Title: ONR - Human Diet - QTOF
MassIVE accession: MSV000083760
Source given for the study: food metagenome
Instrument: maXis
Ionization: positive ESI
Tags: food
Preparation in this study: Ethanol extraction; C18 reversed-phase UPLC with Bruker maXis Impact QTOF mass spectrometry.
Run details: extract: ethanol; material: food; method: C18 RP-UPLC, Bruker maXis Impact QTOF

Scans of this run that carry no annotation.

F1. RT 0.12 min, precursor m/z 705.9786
- 705.9766 39
- 645.0081 6
- 644.0112 100
- 602.0287 27

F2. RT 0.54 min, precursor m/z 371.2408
- 255.1624 5
- 254.1615 100
- 237.1351 4
- 228.1774 2
- 197.1217 3
- 196.1165 5
- 195.1134 52
- 194.1277 5
- 183.1113 2
- 167.1189 2
- 150.0580 2
- 130.0520 2
- 129.1018 10
- 118.0857 42

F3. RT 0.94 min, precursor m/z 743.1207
- 624.0352 3
- 623.0341 18
- 622.0305 100
- 558.0201 1
- 540.0138 3
- 477.9848 1
- 476.0127 1
- 135.0015 1
- 123.1003 3
- 122.0970 17
- 106.0726 2
- 105.0700 15

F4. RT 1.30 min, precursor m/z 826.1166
- 644.0062 4
- 624.0382 2
- 623.0318 14
- 622.0277 100
- 206.0983 2
- 205.0987 12
- 203.0514 8
- 189.0744 5
- 188.0700 30
- 146.0602 3
- 144.0829 2
- 135.0036 2

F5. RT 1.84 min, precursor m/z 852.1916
- 624.0357 2
- 623.0305 11
- 622.0286 62
- 540.2103 2
- 275.1371 2
- 232.1744 16
- 231.1711 100
- 230.1611 4
- 229.1551 9
- 213.1614 2
- 203.1741 1
- 185.1667 2
- 135.0024 2
- 132.1042 2
- 116.0708 1
- 86.0954 3
- 72.0812 8

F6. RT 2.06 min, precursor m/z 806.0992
- 646.0229 2
- 645.0100 13
- 644.0104 100
- 622.0199 3
- 186.0816 5
- 185.0791 84
- 135.0044 3

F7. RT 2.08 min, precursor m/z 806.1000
- 646.0172 5
- 645.0143 20
- 644.0102 100
- 622.0310 5
- 186.0820 8
- 185.0790 100
- 185.0418 3
- 135.0029 3

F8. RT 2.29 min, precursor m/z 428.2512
- 245.1332 21
- 244.1288 100
- 227.1039 6
- 157.1321 4
- 147.0774 56
- 130.0502 10
- 86.0980 7
- 70.0662 12

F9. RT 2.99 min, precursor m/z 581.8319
- 581.8303 100
- 573.8160 12
- 573.3215 19
- 559.8291 4
- 552.8084 4
- 552.3127 6
- 539.7766 4
- 517.8013 5
- 509.7969 5
- 509.2937 6
- 508.7989 9
- 500.2818 4
- 494.8019 8
- 449.2748 4
- 440.7645 4
- 231.1257 4
- 169.0576 7
- 157.1101 9
- 151.0467 6
- 130.1060 3
- 112.0883 4
- 110.0724 4

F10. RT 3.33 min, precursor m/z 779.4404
- 779.4396 100
- 776.4349 1
- 772.4322 3
- 771.9310 6
- 771.4323 12
- 770.9291 9
- 770.4315 3
- 768.9523 2
- 768.4468 2
- 758.4326 2
- 715.9062 2
- 715.4072 2
- 706.9040 1
- 706.4125 2
- 542.2780 1
- 365.2283 1
- 254.1647 2
- 244.1270 2
- 237.1388 2
- 231.1265 2
- 157.1094 5
- 70.0647 1

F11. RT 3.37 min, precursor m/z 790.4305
- 790.4316 100
- 788.4291 3
- 787.9250 9
- 787.4203 6
- 782.9211 4
- 782.4157 15
- 781.9217 13
- 781.4173 3
- 769.9508 2
- 769.4535 5
- 769.4014 2
- 768.9495 5
- 768.4441 5
- 761.9054 3
- 760.9083 3
- 726.8929 3
- 726.3934 4
- 712.8937 3
- 538.2642 2
- 537.9320 3
- 244.1295 7
- 112.0868 2

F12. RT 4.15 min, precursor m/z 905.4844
- 905.4833 100
- 889.4633 1
- 888.4604 1
- 791.4484 1
- 759.4198 1
- 758.4164 4
- 741.4080 1
- 740.4040 1
- 663.4075 1
- 662.3977 2
- 584.3083 1
- 472.2220 1
- 471.2185 3
- 443.2251 1
- 418.2440 1
- 358.1377 3
- 322.1901 1
- 305.1609 1
- 244.0941 3

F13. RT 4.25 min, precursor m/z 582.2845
- 534.2228 4
- 516.2159 8
- 486.2039 5
- 369.1425 4
- 365.2173 5
- 359.1607 10
- 341.1499 12
- 339.1348 4
- 337.2252 14
- 311.1391 10
- 280.1163 8
- 252.1347 4
- 245.1275 4
- 244.0979 9
- 231.1169 11
- 230.1137 100
- 214.0890 4
- 213.0880 16
- 183.1488 10
- 155.0829 7
- 133.0601 8
- 70.0657 12

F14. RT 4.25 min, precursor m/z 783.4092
- 780.4360 10
- 653.3425 7
- 652.8410 18
- 652.3444 20
- 616.3199 7
- 530.7853 6
- 530.2832 8
- 502.2745 5
- 360.1930 5
- 337.2200 6
- 263.1400 16
- 246.1322 7
- 245.1301 45
- 244.1307 100
- 235.1432 26
- 227.1041 5
- 218.1360 5
- 217.1339 48
- 147.0776 21
- 136.0765 30
- 120.0812 6
- 70.0664 9

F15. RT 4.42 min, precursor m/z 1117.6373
- 1117.6367 100
- 971.5700 1
- 970.5673 1
- 662.3974 1

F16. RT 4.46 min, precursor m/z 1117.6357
- 1117.6357 100
- 768.4572 4
- 699.3340 7

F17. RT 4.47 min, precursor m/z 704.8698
- 678.8542 20
- 678.3557 41
- 677.8530 43
- 669.3519 16
- 663.3502 33
- 662.8478 49
- 662.3980 29
- 435.2713 18
- 355.1513 26
- 345.1664 17
- 337.1408 34
- 327.1553 56
- 322.1877 31
- 319.1285 50
- 309.1446 79
- 307.1291 39
- 291.1344 26
- 280.1386 21
- 279.1350 100
- 246.0981 27
- 244.0919 18
- 201.1242 16

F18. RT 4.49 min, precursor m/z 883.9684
- 883.9657 10
- 816.4353 5
- 734.3721 6
- 733.8788 5
- 662.2919 5
- 661.7847 5
- 652.3436 15
- 463.2549 8
- 435.2604 5
- 408.1918 6
- 301.1946 11
- 300.1924 58
- 255.1744 6
- 245.1317 19
- 244.1294 100
- 235.1429 5
- 217.1345 9
- 202.1261 6
- 201.1242 50
- 173.1296 16
- 147.0771 9
- 136.0753 8

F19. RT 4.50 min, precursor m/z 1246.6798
- 1246.6792 100
- 1230.6621 1
- 1229.6692 1
- 1228.6652 1
- 1099.6069 1
- 663.4010 1
- 662.3940 1

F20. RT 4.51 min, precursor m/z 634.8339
- 634.8337 100
- 626.8257 4
- 626.3226 4
- 570.8227 5
- 570.3101 7
- 562.7995 5
- 562.3036 12
- 561.7994 42
- 561.3013 48
- 552.7924 5
- 552.2959 5
- 496.7709 4
- 333.0658 8
- 327.1476 5
- 305.1574 5
- 263.1449 4
- 253.1673 5
- 201.1233 22
- 183.1130 7
- 175.1188 6
- 120.0815 6
- 86.0970 6

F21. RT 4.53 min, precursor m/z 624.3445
- 622.0285 100
- 558.0170 4
- 541.0084 1
- 540.0060 12
- 477.9891 4
- 475.9929 2
- 455.9880 2
- 415.9748 1
- 413.9788 2
- 393.9706 2
- 331.9543 1
- 229.1179 2
- 201.1234 6
- 183.1130 2
- 86.0969 1

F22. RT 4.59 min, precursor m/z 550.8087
- 454.1920 3
- 439.2936 3
- 423.1819 6
- 422.6791 7
- 409.1696 3
- 349.1483 4
- 342.2376 5
- 324.2287 12
- 323.0961 2
- 306.2197 4
- 230.1581 10
- 229.1554 100
- 212.1467 8
- 211.1442 57
- 185.1665 4
- 184.1524 4
- 183.1497 42
- 136.0784 3
- 129.1021 2
- 86.0972 9
- 72.0808 2
- 70.0660 10

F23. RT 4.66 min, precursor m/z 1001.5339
- 1001.5336 15
- 886.9615 2
- 839.9377 2
- 839.4352 3
- 838.9335 6
- 838.4316 6
- 782.8936 2
- 782.3927 4
- 781.8921 5
- 778.4534 2
- 453.2449 4
- 408.1900 2
- 340.1611 5
- 328.2127 3
- 327.2109 19
- 326.2079 100
- 261.1241 2
- 233.1288 2
- 230.1584 2
- 229.1549 21
- 226.1191 2
- 195.1130 2

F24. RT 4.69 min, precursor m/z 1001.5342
- 1001.5315 12
- 839.9384 2
- 839.4395 4
- 838.9374 5
- 838.4324 6
- 782.8984 2
- 782.3943 5
- 781.8883 3
- 778.4419 2
- 453.2493 3
- 439.2913 2
- 408.1908 2
- 340.1609 6
- 328.2124 1
- 327.2108 21
- 326.2079 100
- 261.1271 2
- 233.1267 2
- 230.1569 3
- 229.1548 22
- 226.1192 2
- 120.0813 2

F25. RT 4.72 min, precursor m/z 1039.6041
- 1039.6047 100
- 910.5049 5
- 909.5112 14
- 908.5056 23
- 810.4421 14
- 809.4360 26
- 795.4266 5
- 735.3749 6
- 696.3561 10
- 681.3981 5
- 680.3936 18
- 568.3184 13
- 567.3137 33
- 539.3165 5
- 491.2503 9
- 468.2447 20
- 454.2304 16
- 355.1649 11
- 339.2029 5
- 326.2088 4
- 244.1282 11
- 183.1471 5

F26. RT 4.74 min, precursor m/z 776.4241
- 726.4254 9
- 725.4190 18
- 708.4104 6
- 707.4066 13
- 626.3491 11
- 608.3411 6
- 584.3275 16
- 583.3239 35
- 496.3102 6
- 472.2926 10
- 455.2664 12
- 397.2466 7
- 395.2684 6
- 355.1606 9
- 342.1813 10
- 331.1617 12
- 296.1985 18
- 246.1174 15
- 245.1137 100
- 230.1146 22
- 197.1289 12
- 169.1331 8

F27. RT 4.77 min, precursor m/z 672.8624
- 672.8619 24
- 577.3090 13
- 496.3116 18
- 473.2730 27
- 425.7168 12
- 398.2486 17
- 397.2432 71
- 395.2600 11
- 369.2503 27
- 299.1772 14
- 298.1767 100
- 297.1981 14
- 296.1971 56
- 280.1670 28
- 246.1190 18
- 245.1138 93
- 199.1444 15
- 199.1079 81
- 197.1289 61
- 171.1480 12
- 171.1125 57
- 169.1330 50

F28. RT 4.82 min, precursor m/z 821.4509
- 821.4524 16
- 801.4166 11
- 791.4270 14
- 737.8994 12
- 737.4030 20
- 736.9017 100
- 736.3979 95
- 728.8871 12
- 728.3881 18
- 727.8852 18
- 662.4024 14
- 644.0016 11
- 454.2314 37
- 356.1607 16
- 355.1623 62
- 322.1857 20
- 226.1198 77
- 198.1245 25
- 171.1118 15
- 143.1166 13
- 115.0872 13
- 70.0664 22

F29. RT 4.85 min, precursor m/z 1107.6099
- 1107.6121 9
- 1105.6444 18
- 1104.6409 25
- 945.5123 2
- 945.0124 4
- 944.5077 4
- 888.4660 1
- 887.9662 2
- 778.4463 3
- 756.9036 1
- 453.2466 4
- 439.2903 2
- 376.2248 1
- 340.1628 3
- 328.2137 2
- 327.2118 18
- 326.2081 100
- 230.1585 2
- 229.1557 17
- 217.1353 1
- 213.1606 3
- 136.0765 2

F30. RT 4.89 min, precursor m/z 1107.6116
- 1107.6066 7
- 1105.6385 13
- 1104.6436 22
- 945.5153 1
- 945.0003 3
- 944.5040 4
- 778.4429 3
- 700.8600 2
- 620.3525 2
- 453.2457 4
- 439.2950 2
- 340.1607 4
- 328.2174 2
- 327.2119 14
- 326.2079 100
- 230.1607 2
- 229.1555 14
- 217.1343 2
- 213.1585 3
- 136.0762 2
- 135.0021 2
- 126.0577 2

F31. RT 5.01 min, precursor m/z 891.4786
- 726.4229 44
- 725.4188 100
- 708.4070 25
- 707.4083 51
- 626.3503 36
- 584.3276 29
- 583.3250 80
- 496.3134 19
- 476.2253 25
- 475.2222 87
- 455.2665 24
- 397.2457 20
- 395.2658 28
- 331.1615 36
- 326.1718 46
- 298.1761 19
- 296.1978 45
- 249.1266 21
- 230.1141 45
- 227.1029 72
- 199.1075 20
- 197.1283 25

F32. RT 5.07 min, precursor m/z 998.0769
- 998.0757 100
- 939.5374 16
- 843.4628 19
- 730.9534 19
- 583.3242 16
- 535.2590 22
- 534.2578 65
- 441.3078 43
- 421.1706 17
- 406.2144 16
- 405.2144 67
- 326.1724 14
- 292.1295 24
- 277.1544 28
- 258.1094 60
- 249.1601 38
- 245.1132 20
- 231.1711 20
- 211.1452 30
- 183.1490 21
- 136.0770 22
- 101.0714 27

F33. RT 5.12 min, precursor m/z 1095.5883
- 1095.5895 81
- 915.5301 16
- 914.5154 32
- 802.4354 15
- 801.4327 32
- 783.4824 10
- 689.3500 15
- 688.3495 23
- 670.3923 20
- 660.3564 10
- 557.3068 16
- 542.2893 10
- 541.2817 30
- 470.2432 22
- 460.2526 11
- 410.2394 18
- 347.1716 12
- 342.1876 13
- 339.2026 21
- 326.2074 100
- 229.1576 16
- 183.1501 10

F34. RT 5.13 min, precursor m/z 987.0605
- 829.4355 5
- 828.4436 11
- 827.4277 28
- 751.4364 7
- 682.3853 4
- 638.3586 4
- 584.3270 11
- 583.3226 42
- 524.3205 6
- 455.2656 11
- 427.2716 4
- 373.1735 5
- 342.1800 10
- 296.1943 7
- 246.1167 11
- 245.1138 100
- 235.1445 4
- 226.1160 5
- 217.1309 4
- 209.0900 5
- 183.1485 4
- 148.0611 8

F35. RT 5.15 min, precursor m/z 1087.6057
- 985.5541 2
- 984.5588 2
- 925.4959 2
- 925.0120 2
- 924.5032 1
- 864.4550 4
- 778.4425 5
- 620.3358 2
- 609.3381 2
- 453.2458 4
- 439.2877 2
- 425.2477 2
- 376.2252 2
- 340.1605 7
- 328.2121 3
- 327.2099 19
- 326.2073 100
- 312.1650 2
- 229.1550 18
- 226.1200 2
- 217.1320 2
- 213.1591 2

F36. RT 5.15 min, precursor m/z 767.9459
- 584.3338 20
- 583.3249 65
- 496.3141 49
- 478.2986 13
- 458.2696 20
- 457.2653 73
- 456.2695 11
- 455.2651 26
- 398.2477 12
- 397.2468 43
- 395.2631 13
- 342.1856 30
- 326.1714 49
- 298.1765 47
- 296.1981 18
- 231.1720 21
- 228.1056 16
- 227.1030 100
- 201.1247 32
- 199.1073 47
- 197.1269 16
- 70.0653 13

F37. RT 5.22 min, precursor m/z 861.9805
- 861.9796 100
- 813.4565 3
- 812.9485 5
- 812.4487 5
- 742.4460 3
- 741.9452 3
- 733.4001 1
- 474.2806 3
- 473.2759 16
- 441.3075 2
- 437.2025 3
- 409.2089 3
- 376.2249 2
- 338.1387 3
- 279.1723 1
- 231.1702 4
- 211.1464 2
- 197.1272 1
- 183.1493 2
- 169.1335 3
- 86.0978 1
- 70.0660 1

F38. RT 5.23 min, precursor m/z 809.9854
- 751.4344 7
- 638.3510 5
- 573.3499 2
- 572.3440 4
- 537.3033 3
- 475.2810 6
- 474.2797 29
- 473.2757 100
- 409.2477 3
- 377.2263 3
- 376.2234 16
- 360.1914 5
- 342.1811 7
- 308.1989 2
- 279.1718 5
- 245.1302 8
- 217.1339 7
- 211.1440 4
- 197.1286 3
- 195.1130 4
- 126.0549 3
- 120.0798 4

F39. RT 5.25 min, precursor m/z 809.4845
- 752.4391 3
- 751.4340 6
- 638.3529 6
- 572.3441 3
- 475.2829 5
- 474.2797 29
- 473.2761 100
- 409.2466 3
- 377.2271 4
- 376.2240 17
- 360.1927 5
- 342.1816 7
- 308.1965 4
- 279.1712 6
- 245.1287 8
- 217.1347 7
- 211.1446 4
- 197.1283 3
- 195.1130 4
- 183.1496 3
- 126.0549 3
- 120.0805 5

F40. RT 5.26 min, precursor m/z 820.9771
- 820.9761 51
- 765.4379 15
- 764.9348 42
- 764.4338 72
- 763.9326 94
- 715.9089 9
- 715.4047 9
- 495.2604 14
- 475.2832 6
- 474.2788 31
- 473.2766 100
- 376.2244 15
- 342.1810 6
- 308.1971 11
- 279.1703 6
- 245.1294 10
- 211.1442 42
- 195.1129 7
- 183.1497 44
- 126.0558 10
- 86.0972 8
- 70.0655 10

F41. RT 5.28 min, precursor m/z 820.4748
- 820.4733 54
- 765.4340 14
- 764.9352 41
- 764.4338 83
- 763.9316 85
- 715.4061 10
- 496.2625 6
- 495.2584 17
- 475.2811 7
- 474.2793 31
- 473.2759 100
- 376.2241 11
- 360.1933 7
- 308.1990 13
- 245.1258 6
- 211.1443 39
- 195.1126 6
- 184.1529 7
- 183.1490 42
- 126.0552 10
- 86.0973 9
- 70.0658 9

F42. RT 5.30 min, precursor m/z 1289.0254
- 1058.5421 14
- 1057.5400 24
- 1033.6150 6
- 1032.6056 11
- 888.4708 8
- 887.9662 8
- 638.3514 10
- 603.2818 7
- 584.3264 19
- 583.3248 55
- 477.2243 8
- 476.2259 24
- 475.2222 100
- 472.2925 7
- 455.2651 15
- 342.1812 9
- 327.1736 7
- 326.1713 44
- 298.1771 6
- 249.1268 11
- 227.1031 52
- 199.1075 9

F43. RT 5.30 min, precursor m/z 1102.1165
- 1059.5460 8
- 1058.5435 25
- 1057.5382 40
- 1047.6245 8
- 1046.6237 11
- 908.4829 6
- 809.4211 6
- 751.4340 10
- 638.3520 6
- 603.2812 8
- 584.3255 14
- 583.3252 41
- 477.2221 7
- 476.2253 21
- 475.2228 100
- 455.2653 11
- 342.1817 8
- 327.1745 6
- 326.1715 41
- 249.1282 9
- 227.1031 42
- 199.1072 9

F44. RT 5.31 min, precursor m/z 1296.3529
- 1296.3529 22
- 1079.5297 13
- 1058.5399 11
- 1057.5624 16
- 1057.0587 21
- 1056.5680 24
- 1056.0630 28
- 888.4639 10
- 887.9698 11
- 638.3483 12
- 583.3215 19
- 476.2268 22
- 475.2220 100
- 340.1642 9
- 326.1716 41
- 263.1373 9
- 249.1259 11
- 245.1274 9
- 235.1454 14
- 227.1038 32
- 217.1327 8
- 199.1073 9

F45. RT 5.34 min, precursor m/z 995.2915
- 945.0121 28
- 944.5066 24
- 908.4897 22
- 638.3524 46
- 620.3416 24
- 584.3273 38
- 583.3247 100
- 476.2245 21
- 475.2220 88
- 455.2658 35
- 409.2443 23
- 342.1808 31
- 340.1626 22
- 326.1725 58
- 296.1971 37
- 249.1269 32
- 227.1029 92
- 213.1611 37
- 199.1074 26
- 197.1285 33
- 169.1342 22
- 136.0765 27

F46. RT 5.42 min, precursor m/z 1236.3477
- 1131.5776 10
- 1057.5297 11
- 1033.6130 12
- 1032.6158 23
- 828.4319 17
- 827.4349 43
- 682.3856 10
- 639.3481 14
- 638.3497 14
- 584.3301 23
- 583.3251 65
- 475.2267 18
- 455.2698 11
- 441.3044 12
- 342.1855 11
- 340.1560 10
- 326.1710 14
- 308.1999 10
- 245.1133 100
- 233.1317 11
- 227.1053 15
- 197.1314 11

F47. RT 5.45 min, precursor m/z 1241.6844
- 1241.6802 51
- 1152.6978 71
- 1151.6958 88
- 1132.0750 43
- 1131.5725 72
- 1131.0760 62
- 1094.6704 64
- 921.4970 52
- 920.9868 53
- 864.9510 58
- 864.4451 57
- 808.4091 49
- 734.8755 45
- 734.3730 50
- 731.4580 55
- 730.9529 57
- 649.3229 44
- 583.3215 59
- 475.2244 82
- 441.3071 100
- 326.1715 49
- 233.1299 51

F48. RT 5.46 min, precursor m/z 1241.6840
- 1241.6814 38
- 1152.6936 42
- 1151.6935 71
- 1132.0715 34
- 1131.5813 54
- 1131.0750 38
- 1094.6744 39
- 1057.5332 36
- 865.4558 33
- 864.9498 37
- 864.4514 41
- 734.3701 42
- 731.4539 35
- 730.9549 35
- 649.3195 40
- 583.3237 55
- 475.2226 100
- 441.3092 85
- 326.1693 34
- 233.1287 35
- 227.1020 39
- 211.1465 36

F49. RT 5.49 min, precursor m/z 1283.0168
- 1079.5212 13
- 1058.5428 16
- 1057.5405 25
- 1057.0674 16
- 1056.5651 25
- 1056.0662 24
- 871.4680 12
- 638.3490 19
- 603.2783 10
- 583.3238 27
- 476.2270 24
- 475.2232 100
- 365.2179 11
- 360.1937 12
- 340.1632 19
- 337.2242 9
- 326.1719 32
- 308.1972 9
- 263.1390 9
- 249.1276 10
- 227.1038 37
- 199.1082 9

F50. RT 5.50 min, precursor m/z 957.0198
- 933.5358 32
- 908.4801 28
- 834.4710 29
- 809.4259 26
- 638.3511 44
- 609.3357 25
- 584.3303 37
- 583.3246 100
- 476.2253 26
- 475.2230 98
- 455.2641 28
- 453.2454 32
- 365.2196 21
- 342.1793 31
- 340.1619 69
- 326.1705 55
- 249.1274 30
- 245.1289 27
- 227.1024 77
- 226.1190 38
- 217.1348 25
- 199.1078 31

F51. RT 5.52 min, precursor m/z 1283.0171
- 1079.5265 13
- 1058.5437 13
- 1057.5422 21
- 1057.0625 15
- 1056.5658 26
- 1056.0594 20
- 871.4717 11
- 638.3517 16
- 584.3268 11
- 583.3247 30
- 476.2248 29
- 475.2219 100
- 409.2419 9
- 340.1609 17
- 326.1714 37
- 308.1964 8
- 263.1397 11
- 249.1271 8
- 245.1290 12
- 227.1044 33
- 217.1336 13
- 199.1078 10

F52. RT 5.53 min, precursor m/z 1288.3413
- 1288.3383 24
- 1119.9417 11
- 1079.5194 10
- 1057.5470 15
- 1057.0669 13
- 1056.5658 9
- 879.4514 9
- 609.3362 9
- 583.3209 15
- 477.2228 11
- 476.2258 21
- 475.2212 100
- 360.1895 20
- 340.1609 10
- 337.2235 12
- 326.1720 34
- 263.1400 29
- 245.1287 28
- 235.1439 18
- 227.1024 34
- 217.1343 27
- 136.0757 11

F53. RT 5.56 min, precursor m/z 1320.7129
- 1079.5176 16
- 1058.5503 15
- 1057.5406 26
- 1057.0691 18
- 1056.5671 23
- 1056.0590 18
- 984.5578 10
- 925.0067 10
- 924.5034 11
- 638.3487 14
- 620.3444 11
- 584.3293 13
- 583.3216 34
- 476.2248 23
- 475.2223 100
- 455.2669 11
- 453.2462 12
- 340.1632 15
- 326.1722 32
- 249.1275 10
- 227.1032 37
- 213.1585 12

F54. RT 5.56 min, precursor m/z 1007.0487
- 933.5382 20
- 864.4620 17
- 638.3492 30
- 584.3255 28
- 583.3240 81
- 476.2230 18
- 475.2227 100
- 463.2540 19
- 455.2653 29
- 453.2466 33
- 425.2558 16
- 365.2199 17
- 342.1821 21
- 340.1627 43
- 337.2276 17
- 326.1724 42
- 300.1914 63
- 296.1965 19
- 249.1266 23
- 227.1037 70
- 201.1243 34
- 199.1075 25

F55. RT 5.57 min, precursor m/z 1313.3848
- 1059.5461 13
- 1058.5443 24
- 1057.5399 41
- 1033.6125 18
- 1032.6101 26
- 682.3898 9
- 639.3553 9
- 638.3495 23
- 620.3426 18
- 603.2823 12
- 584.3277 21
- 583.3248 57
- 477.2260 9
- 476.2241 22
- 475.2228 100
- 455.2676 13
- 453.2436 10
- 342.1815 9
- 340.1629 11
- 326.1725 40
- 249.1266 9
- 227.1028 42

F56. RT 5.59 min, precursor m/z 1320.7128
- 1058.5513 14
- 1057.5397 32
- 1057.0674 28
- 1056.5625 24
- 1056.0632 20
- 1032.6112 24
- 984.5552 16
- 638.3441 16
- 620.3387 15
- 592.3439 14
- 583.3255 42
- 476.2268 34
- 475.2254 100
- 457.2650 38
- 409.2428 19
- 340.1642 26
- 327.1716 14
- 326.1729 51
- 308.1954 13
- 227.1041 39
- 217.1309 12
- 213.1629 29

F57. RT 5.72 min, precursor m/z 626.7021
- 625.0426 15
- 624.0341 100
- 623.0305 81
- 622.0213 7
- 560.0248 8
- 559.0143 8
- 550.3326 6
- 542.0109 7
- 541.0084 11
- 478.9951 6
- 477.9939 8
- 405.7251 7
- 284.1382 9
- 266.1250 7
- 261.1251 6
- 256.1469 6
- 235.1431 9
- 233.1289 8
- 226.1536 11
- 136.0756 14
- 129.1016 26
- 84.0796 6

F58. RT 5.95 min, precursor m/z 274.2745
- 274.2760 66
- 272.2573 14
- 256.2634 9
- 255.2534 15
- 254.2477 100
- 230.2477 8
- 212.2404 5
- 106.0849 4
- 100.0757 32
- 88.0753 8
- 86.0596 8

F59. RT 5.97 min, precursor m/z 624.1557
- 622.0290 100
- 558.0163 3
- 541.0099 1
- 540.0068 11
- 477.9908 4
- 475.9948 3
- 455.9874 2
- 415.9734 2
- 413.9783 1
- 393.9715 2
- 331.9544 1

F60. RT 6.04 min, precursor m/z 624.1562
- 622.0289 100
- 558.0165 4
- 541.0093 1
- 540.0064 10
- 477.9905 4
- 475.9937 2
- 455.9883 2
- 415.9738 1
- 413.9780 2
- 393.9714 2

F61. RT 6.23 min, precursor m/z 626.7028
- 625.0364 10
- 624.0341 100
- 623.0317 94
- 622.0204 6
- 560.0271 4
- 559.0253 3
- 542.0114 12
- 541.0109 11
- 540.0060 7
- 479.9939 5
- 476.9940 4
- 456.9876 5
- 414.9838 3
- 274.9323 5
- 266.1261 4
- 235.1442 5
- 233.1281 4
- 226.1597 4
- 136.0765 10
- 129.1015 8
- 86.0974 5
- 84.0796 3

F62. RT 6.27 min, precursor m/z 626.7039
- 625.0359 11
- 624.0327 100
- 623.0312 87
- 622.0280 5
- 560.0193 4
- 559.0225 6
- 550.3344 4
- 542.0120 6
- 541.0094 17
- 478.9982 5
- 477.9958 6
- 413.9762 4
- 406.2263 3
- 394.9777 4
- 393.9701 6
- 284.1441 4
- 235.1429 7
- 221.1013 3
- 136.0767 8
- 129.1013 11
- 110.0705 6
- 84.0821 4

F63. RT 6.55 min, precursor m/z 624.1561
- 622.0289 100
- 558.0178 4
- 541.0076 1
- 540.0066 12
- 477.9898 4
- 475.9944 3
- 455.9874 2
- 415.9731 2
- 413.9788 2
- 393.9708 3
- 351.9601 1
- 331.9542 1
